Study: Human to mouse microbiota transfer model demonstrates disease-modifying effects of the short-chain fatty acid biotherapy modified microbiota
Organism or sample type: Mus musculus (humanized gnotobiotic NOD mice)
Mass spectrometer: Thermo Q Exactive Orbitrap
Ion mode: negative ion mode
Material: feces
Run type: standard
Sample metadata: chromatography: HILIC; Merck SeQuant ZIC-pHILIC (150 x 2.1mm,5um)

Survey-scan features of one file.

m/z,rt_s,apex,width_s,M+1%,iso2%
140.0352,1631,4.6e4,8,-,-
168.9805,1631,4.4e4,10,-,-
118.0509,1631,4.3e4,11,-,-
171.0773,1631,4.2e4,12,-,-
410.8348,1631,4.1e4,7,-,-
115.0037,1631,3.1e4,33,-,-
173.9573,1632,1.6e5,8,-,-
166.0612,1632,1.5e5,6,-,-
119.0250,1632,1.5e5,14,-,-
127.9480,1632,1.4e5,7,-,-
101.0355,1632,1.3e5,12,-,-
86.0246,1632,1.3e5,17,-,-
162.9027,1632,1.3e5,15,-,-
174.9544,1632,1.3e5,11,-,-
154.0621,1632,1.2e5,12,-,-
164.8997,1632,1.2e5,7,-,-
120.0202,1632,1.2e5,14,-,-
123.9886,1632,9.1e4,15,-,-
310.9015,1632,8.6e4,7,-,-
199.0472,1632,8.5e4,11,-,-
272.8830,1632,8.4e4,7,-,-
176.9291,1632,8.4e4,9,-,-
214.9265,1632,8.2e4,8,-,-
277.9314,1632,8.1e4,7,-,-
124.0151,1632,7.7e4,12,-,-
180.0779,1632,7.7e4,13,-,-
255.8814,1632,7.5e4,5,-,-
338.8935,1632,7.1e4,7,-,-
358.8799,1632,7.1e4,13,-,-
117.0304,1632,7.1e4,10,-,-
129.0668,1632,7.1e4,13,-,-
167.0460,1632,6.7e4,10,-,-
178.8151,1632,6.7e4,10,-,-
169.0617,1632,6.3e4,9,-,-
117.0919,1632,6.1e4,10,-,-
316.8838,1632,5.8e4,5,-,-
123.0312,1632,5.8e4,9,-,-
234.9322,1632,5.6e4,10,-,-
165.0668,1632,5.4e4,13,-,-
135.0199,1632,5.4e4,21,-,-
214.8800,1632,5.2e4,7,-,-
128.0465,1632,4.7e4,10,-,-
90.0096,1632,4.6e4,8,-,-
112.0516,1632,4.4e4,11,-,-
153.0418,1632,3.9e4,12,-,-
112.0152,1632,3.2e4,24,-,-
126.0308,1633,1.4e5,22,-,-
194.9056,1633,1.4e5,7,-,-
155.9969,1633,1.4e5,7,-,-
161.0467,1633,1.4e5,11,-,-
406.9016,1633,1.3e5,7,-,-
125.0719,1633,1.3e5,15,-,-
275.9352,1633,1.3e5,7,-,-
98.0610,1633,1.3e5,8,-,-
93.0093,1633,1.1e5,8,-,-
137.0468,1633,9.7e4,13,-,-
178.0622,1633,9.0e4,11,-,-
141.0668,1633,8.9e4,13,-,-
138.9703,1633,8.0e4,11,-,-
165.0415,1633,7.4e4,13,-,-
94.0296,1633,7.1e4,18,-,-
170.0571,1633,6.2e4,21,-,-
176.0465,1633,5.7e4,15,-,-
157.0867,1633,5.7e4,10,-,-
94.0046,1633,5.6e4,25,-,-
114.0559,1633,5.4e4,13,-,-
130.0509,1633,5.0e4,20,-,-
396.8647,1633,4.9e4,6,-,-
167.0824,1633,4.9e4,9,-,-
210.0800,1633,4.1e4,10,-,-
203.0425,1633,3.7e4,8,-,-
152.0828,1633,3.2e4,8,-,-
164.0464,1634,1.4e5,15,-,-
151.0511,1634,1.3e5,11,-,-
117.0195,1634,1.1e5,15,-,-
146.0359,1634,1.1e5,14,-,-
137.0719,1634,9.9e4,15,-,-
98.0358,1634,9.6e4,13,-,-
135.0563,1634,9.4e4,11,-,-
280.9031,1634,9.3e4,9,-,-
89.0244,1634,9.2e4,368,-,-
101.0243,1634,8.0e4,23,-,-
133.0406,1634,7.4e4,11,-,-
149.0356,1634,6.1e4,15,-,-
154.0257,1634,5.1e4,16,-,-
128.0715,1634,4.4e4,8,-,-
142.0622,1634,3.3e4,9,-,-
100.0403,1635,9.0e4,15,-,-
232.9365,1635,6.1e4,11,-,-
134.0723,1635,6.1e4,9,-,-
298.9137,1635,1.3e5,12,-,-
220.9363,1635,1.2e5,16,-,-
174.9468,1635,6.9e4,11,-,-
309.1221,1635,6.8e4,13,-,-
148.0404,1635,6.5e4,17,-,-
118.9419,1635,5.5e4,10,-,-
315.0142,1635,5.1e4,11,-,-
314.8867,1635,4.9e4,9,-,-
211.1340,1635,4.4e4,7,-,-
154.9597,1636,1.4e5,17,-,-
189.0781,1636,1.0e5,13,-,-
127.0876,1636,9.9e4,14,-,-
147.0674,1636,9.8e4,11,-,-
193.0729,1636,9.2e4,13,-,-
173.0466,1636,8.1e4,12,-,-
197.9578,1636,8.1e4,17,-,-
151.0625,1636,7.3e4,12,-,-
241.1808,1636,5.2e4,9,-,-
194.8557,1636,5.1e4,10,-,-
132.0202,1636,4.9e4,9,-,-
106.0446,1636,4.6e4,13,-,-
120.0453,1636,3.6e4,29,-,-
162.0672,1637,1.5e5,12,-,-
160.0515,1637,1.3e5,11,-,-
179.0574,1637,1.3e5,12,-,-
116.0253,1637,1.2e5,8,-,-
191.0573,1637,1.0e5,14,-,-
187.0622,1637,9.1e4,19,-,-
205.0728,1637,8.5e4,11,-,-
110.0439,1637,8.2e4,7,-,-
165.0780,1637,7.4e4,13,-,-
160.0626,1637,7.3e4,13,-,-
202.0734,1637,7.2e4,11,-,-
119.0353,1637,6.4e4,17,-,-
143.0353,1637,6.2e4,17,-,-
192.1028,1637,5.7e4,6,-,-
203.0571,1637,4.7e4,14,-,-
207.0885,1637,4.4e4,8,-,-
221.8748,1637,4.1e4,6,-,-
149.0718,1637,3.9e4,9,-,-
176.0829,1637,3.4e4,9,-,-
138.9875,1638,1.3e5,12,-,-
199.9539,1638,4.5e4,9,-,-
176.9358,1639,9.3e4,15,-,-
143.0711,1639,8.4e4,19,-,-
320.8957,1639,7.5e4,8,-,-
254.9190,1639,6.5e4,12,-,-
91.0399,1639,5.8e4,18,-,-
168.0575,1639,4.8e4,12,-,-
143.9156,1639,4.0e4,6,-,-
157.0515,1640,1.3e5,13,-,-
317.0302,1640,8.8e4,18,-,-
286.2153,1640,8.4e4,10,-,-
164.0830,1640,5.9e4,14,-,-
215.7813,1640,5.1e4,11,-,-
171.0670,1641,1.1e5,17,-,-
225.1844,1641,8.9e4,7,-,-
143.0824,1641,8.7e4,14,-,-
301.0353,1641,8.2e4,8,-,-
104.9998,1641,7.7e4,6,-,-
118.0409,1642,1.6e5,17,-,-
532.2576,1642,1.4e5,31,-,-
133.0518,1642,1.2e5,22,-,-
186.0780,1642,1.1e5,4,-,-
538.2900,1642,9.1e4,5,-,-
171.8314,1642,9.0e4,9,-,-
155.0826,1642,7.9e4,13,-,-
190.0735,1642,7.1e4,6,-,-
271.1663,1643,1.5e5,15,-,-
132.8677,1643,1.4e5,17,-,-
286.1772,1643,1.2e5,22,-,-
171.1026,1643,1.1e5,20,-,-
177.0780,1643,9.6e4,6,-,-
213.9639,1643,7.8e4,9,-,-
196.8531,1643,6.2e4,13,-,-
253.1441,1644,1.2e5,18,-,-
391.2964,1644,1.1e5,17,-,-
355.1876,1644,1.1e5,22,-,-
134.8653,1644,1.1e5,28,-,-
115.0399,1645,1.2e5,49,-,-
243.1963,1645,8.9e4,14,-,-
225.1243,1645,7.6e4,13,-,-
260.1292,1645,6.1e4,7,-,-
251.1649,1646,8.8e4,18,-,-
723.4996,1647,1.0e5,9,-,-
290.1761,1647,9.3e4,17,-,-
361.2131,1647,9.0e4,6,-,-
236.1640,1647,8.5e4,8,-,-
198.1863,1647,8.5e4,17,-,-
517.3331,1647,7.9e4,19,-,-
206.1547,1647,1.6e5,20,-,-
253.2172,1647,1.5e5,26,-,-
341.2808,1647,1.3e5,17,-,-
283.2475,1647,1.2e5,18,-,-
241.1921,1647,1.1e5,17,-,-
140.0715,1647,7.7e4,24,-,-
238.1083,1647,7.4e4,18,-,-
212.0751,1648,1.3e5,19,-,-
251.1480,1648,1.1e5,18,-,-
210.1497,1648,9.3e4,14,-,-
213.1608,1649,1.1e5,17,-,-
287.1615,1649,9.1e4,29,-,-
170.1185,1650,1.4e5,20,-,-
209.1547,1650,1.4e5,21,-,-
534.2558,1650,1.3e5,23,-,-
223.1340,1650,1.2e5,26,-,-
135.9450,1650,9.4e4,20,-,-
164.8999,1650,5.1e4,6,-,-
226.1814,1651,1.6e5,19,-,-
325.1843,1651,1.5e5,32,-,-
382.2060,1651,1.4e5,14,-,-
488.8770,1651,1.0e5,28,-,-
473.2801,1651,9.0e4,6,-,-
482.3321,1651,8.4e4,8,-,-
92.0654,1651,8.1e4,18,-,-
353.2005,1652,1.5e5,37,-,-
266.1512,1652,1.1e5,39,-,-
162.9028,1652,9.5e4,35,-,-
252.1603,1652,9.5e4,13,-,-
100.9821,1652,8.8e4,13,-,-
159.0671,1653,1.5e5,5,-,-
454.3368,1653,1.2e5,26,-,-
134.0360,1653,9.5e4,10,-,-
182.0094,1653,6.3e4,17,-,-
738.5120,1654,1.2e5,26,-,-
98.0245,1654,1.1e5,12,-,-
297.1529,1654,9.6e4,24,-,-
143.0826,1654,8.6e4,9,-,-
138.0671,1654,7.5e4,12,-,-
397.2262,1654,6.8e4,9,-,-
225.1521,1655,1.6e5,18,-,-
277.1442,1655,9.6e4,26,-,-
118.0089,1655,7.3e4,19,-,-
129.0920,1656,1.5e5,38,-,-
87.0450,1656,1.1e5,40,-,-
152.0716,1656,1.1e5,17,-,-
903.6601,1656,6.3e4,7,-,-
223.1814,1657,1.1e5,15,-,-
283.2521,1657,1.0e5,6,-,-
129.0556,1658,1.2e5,24,-,-
280.2363,1658,7.7e4,7,-,-
451.2627,1659,1.2e5,6,-,-
232.0436,1659,1.2e5,11,-,-
491.3087,1659,1.1e5,6,-,-
153.0376,1659,1.1e5,18,-,-
118.9419,1659,8.5e4,42,-,-
134.8653,1659,5.0e4,8,-,-
131.0359,1661,1.0e5,6,-,-
290.0296,1661,9.4e4,16,-,-
157.0868,1661,7.5e4,25,-,-
124.0515,1661,7.3e4,7,-,-
557.2912,1662,1.3e5,17,-,-
339.1996,1662,1.2e5,29,-,-
481.3321,1662,7.2e4,6,-,-
151.0399,1662,6.2e4,30,-,-
92.0654,1662,5.5e4,12,-,-
111.0563,1662,5.2e4,6,-,-
397.2258,1663,8.1e4,20,-,-
255.2760,1663,6.3e4,11,-,-
134.9731,1663,3.6e4,8,-,-
965.6622,1664,1.2e5,44,-,-
271.0613,1664,6.8e4,49,-,-
91.0399,1665,5.5e4,10,-,-
496.3025,1666,1.3e5,28,-,-
222.0772,1666,6.4e4,8,-,-
101.0242,1666,4.6e4,9,-,-
172.9577,1667,8.7e4,28,-,-
966.6654,1667,6.6e4,17,-,-
143.0825,1667,6.5e4,12,-,-
185.1546,1667,5.1e4,11,-,-
255.1973,1668,9.5e4,18,-,-
242.2208,1668,8.6e4,6,-,-
298.2472,1668,5.7e4,14,-,-
140.0716,1668,5.6e4,25,-,-
239.1399,1670,1.2e5,37,-,-
283.2520,1670,6.7e4,16,-,-
225.1838,1670,6.1e4,18,-,-
255.2606,1670,1.2e5,6,-,-
451.3936,1670,9.2e4,22,-,-
165.0192,1670,6.9e4,20,-,-
209.1547,1671,5.5e4,6,-,-
867.4431,1671,4.2e4,7,-,-
718.4847,1672,6.2e4,6,-,-
783.4591,1673,1.3e5,50,59,-
350.8700,1673,1.1e5,41,-,-
451.2628,1673,9.5e4,7,-,-
823.4769,1673,6.5e4,16,-,-
473.2801,1673,4.9e4,10,-,-
277.1815,1674,9.6e4,22,-,-
113.0355,1674,7.1e4,31,-,-
121.0406,1674,6.2e4,12,-,-
158.9343,1674,4.5e4,12,-,-
100.9885,1674,4.5e4,12,-,-
514.4027,1674,4.0e4,9,-,-
132.0566,1675,1.5e5,7,-,-
110.0358,1675,1.1e5,6,-,-
120.0566,1675,8.6e4,5,-,-
513.2884,1675,7.2e4,6,-,-
124.0514,1675,6.7e4,6,-,-
481.3321,1675,5.4e4,9,-,-
235.1325,1675,5.0e4,12,-,-
134.0360,1675,3.8e4,13,-,-
92.0655,1676,4.7e4,43,-,-
251.1649,1676,4.5e4,6,-,-
293.1939,1677,5.8e4,8,-,-
294.1347,1677,5.2e4,43,-,-
170.0280,1677,5.0e4,11,-,-
170.1186,1678,5.5e4,39,-,-
253.1447,1678,5.1e4,6,-,-
163.0512,1679,9.7e4,20,-,-
417.9750,1679,6.7e4,9,-,-
538.2904,1680,1.4e5,56,-,-
440.8597,1680,1.1e5,25,-,-
105.9358,1680,7.0e4,44,-,-
619.2923,1680,5.7e4,22,-,-
721.4579,1680,5.4e4,17,-,-
242.2206,1680,4.8e4,11,-,-
339.1998,1683,7.2e4,23,-,-
115.0399,1683,6.7e4,46,-,-
597.3119,1683,3.5e4,5,-,-
91.0301,1683,1.5e5,4,-,-
163.0623,1683,1.4e5,6,-,-
310.8777,1683,1.3e5,39,-,-
120.0567,1683,1.2e5,4,-,-
131.0359,1683,1.2e5,14,-,-
97.0406,1683,1.0e5,11,-,-
123.0563,1683,9.8e4,11,-,-
92.0253,1683,9.5e4,3,-,-
328.8791,1683,9.1e4,27,-,-
227.1661,1683,8.3e4,36,-,-
144.9811,1683,5.1e4,21,-,-
268.9243,1684,1.0e5,17,-,-
262.9071,1684,1.0e5,10,-,-
140.9192,1684,5.5e4,7,-,-
164.8998,1686,5.6e4,38,-,-
124.0014,1686,3.5e4,9,-,-
309.1221,1687,6.2e4,37,-,-
451.2628,1688,8.6e4,6,-,-
255.2052,1688,7.3e4,11,-,-
557.2922,1689,7.9e4,48,-,-
200.9419,1689,5.6e4,31,-,-
417.9746,1689,4.8e4,6,-,-
903.6632,1689,4.6e4,9,-,-
805.4419,1689,4.6e4,19,-,-
158.9343,1689,3.5e4,12,-,-
473.2805,1690,4.2e4,9,-,-
220.1357,1690,4.1e4,13,-,-
155.0824,1690,3.1e4,11,-,-
152.0715,1691,5.7e4,25,-,-
789.5461,1691,4.7e4,8,-,-
143.0825,1691,3.1e4,8,-,-
212.8346,1692,6.3e4,29,-,-
451.3936,1692,6.3e4,7,-,-
253.1443,1692,3.8e4,11,-,-
172.9703,1692,3.2e4,8,-,-
120.3203,1692,3.0e4,12,-,-
85.9995,1693,4.3e4,22,-,-
394.8512,1694,6.7e4,20,-,-
251.1482,1694,5.2e4,30,-,-
356.9035,1694,5.1e4,13,-,-
114.9323,1694,4.7e4,6,-,-
154.9424,1694,3.3e4,9,-,-
416.8416,1695,9.7e4,13,-,-
286.0786,1695,6.7e4,20,-,-
823.4756,1695,5.0e4,10,-,-
355.1880,1695,4.6e4,10,-,-
96.9848,1695,4.6e4,10,-,-
506.8318,1695,7.9e4,30,-,-
120.0453,1695,5.3e4,40,-,-
139.0070,1695,5.3e4,27,-,-
225.1243,1695,5.0e4,18,-,-
185.1545,1695,4.6e4,24,-,-
102.0559,1696,5.6e4,51,-,-
182.0095,1696,4.1e4,15,-,-
214.8327,1698,6.5e4,20,-,-
517.2742,1698,4.9e4,12,-,-
136.0515,1699,1.0e5,6,-,-
145.0515,1699,1.0e5,9,-,-
163.0623,1699,8.4e4,11,-,-
159.0668,1699,7.1e4,21,-,-
98.0246,1699,5.8e4,23,-,-
236.1741,1699,5.6e4,6,-,-
118.0089,1699,4.1e4,23,-,-
110.0246,1699,3.9e4,18,-,-
101.0242,1699,3.1e4,6,-,-
136.8625,1699,3.0e4,26,-,-
512.3445,1701,1.2e5,25,-,-
534.2559,1701,1.1e5,21,-,-
132.8677,1701,7.7e4,24,-,-
759.4197,1701,7.6e4,6,-,-
285.0403,1701,6.6e4,29,-,-
490.8741,1701,4.4e4,6,-,-
212.0752,1701,3.4e4,11,-,-
127.9480,1701,3.0e4,9,-,-
127.8972,1702,1.4e5,18,-,-
140.9192,1702,8.1e4,25,-,-
142.9171,1702,7.3e4,11,-,-
225.1520,1702,7.3e4,27,-,-
513.2880,1702,5.3e4,9,-,-
158.9441,1702,3.7e4,6,-,-
333.0250,1703,9.7e4,14,-,-
289.1598,1703,7.4e4,31,-,-
966.6630,1703,5.3e4,16,-,-
169.0142,1703,3.9e4,6,-,-
160.9114,1703,3.5e4,6,-,-
223.1811,1703,3.2e4,4,-,-
293.1936,1704,5.8e4,17,-,-
145.9837,1704,5.0e4,14,-,-
315.0152,1704,3.8e4,6,-,-
169.8340,1704,3.8e4,14,-,-
